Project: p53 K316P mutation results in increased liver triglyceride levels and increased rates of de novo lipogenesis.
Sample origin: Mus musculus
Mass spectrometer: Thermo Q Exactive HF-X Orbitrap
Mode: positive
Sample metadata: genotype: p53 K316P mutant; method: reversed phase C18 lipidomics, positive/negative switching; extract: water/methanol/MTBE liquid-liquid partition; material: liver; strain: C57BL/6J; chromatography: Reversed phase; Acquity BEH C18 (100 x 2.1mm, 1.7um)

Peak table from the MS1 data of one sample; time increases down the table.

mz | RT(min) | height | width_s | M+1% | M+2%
974.9118 | 15.83 | 8.2e6 | 12 | 72 | 24
944.9043 | 15.83 | 8.2e6 | 10 | 66 | 25
923.8414 | 15.83 | 5.5e6 | 10 | 59 | -
675.6294 | 15.83 | 2.8e6 | 11 | 47 | -
808.8119 | 15.83 | 2.2e6 | 7 | 63 | -
927.8752 | 15.83 | 1.9e6 | 10 | 58 | -
949.8556 | 15.83 | 1.6e6 | 10 | 87 | -
1002.9873 | 15.83 | 1.2e6 | 8 | 76 | -
940.8244 | 15.83 | 1.0e6 | 8 | - | -
1065.9602 | 15.83 | 6.9e5 | 11 | - | -
979.8629 | 15.83 | 6.9e5 | 8 | - | -
647.6342 | 15.85 | 1.1e7 | 8 | 46 | 10
948.8955 | 15.85 | 7.8e6 | 11 | 65 | 17
897.8262 | 15.85 | 7.5e6 | 8 | 51 | 17
1000.9275 | 15.85 | 4.5e6 | 12 | 66 | -
875.8431 | 15.85 | 2.9e6 | 5 | - | -
701.6455 | 15.85 | 1.1e6 | 11 | - | -
1090.9557 | 15.85 | 1.0e6 | 7 | - | -
703.6610 | 15.85 | 9.2e5 | 11 | - | -
356.3891 | 15.85 | 6.6e5 | 7 | - | -
1434.2588 | 15.85 | 6.4e5 | 5 | - | -
1834.4965 | 15.85 | 5.9e5 | 8 | - | -
457.0715 | 15.85 | 5.3e5 | 110 | - | -
892.8708 | 15.88 | 1.6e7 | 8 | 66 | 22
565.5561 | 15.88 | 1.4e7 | 9 | 38 | 11
922.8790 | 15.88 | 4.1e6 | 11 | 55 | -
913.8022 | 15.88 | 1.5e6 | 7 | 77 | -
677.6433 | 15.88 | 1.4e6 | 12 | 52 | -
976.9673 | 15.88 | 1.3e6 | 8 | 90 | -
848.8398 | 15.88 | 1.0e6 | 12 | - | -
1407.2370 | 15.88 | 1.0e6 | 11 | 106 | 106
1357.2234 | 15.88 | 8.5e5 | 9 | 116 | -
575.5743 | 15.88 | 7.4e5 | 12 | - | -
1877.0330 | 15.88 | 6.3e5 | 11 | - | -
283.2635 | 15.88 | 5.1e5 | 108 | - | -
549.5613 | 15.90 | 1.2e6 | 9 | - | -
675.6631 | 15.90 | 7.3e5 | 9 | - | -
577.5903 | 15.90 | 5.6e5 | 8 | - | -
866.8558 | 15.92 | 6.3e6 | 6 | 62 | 21
871.8106 | 15.92 | 3.3e6 | 6 | - | -
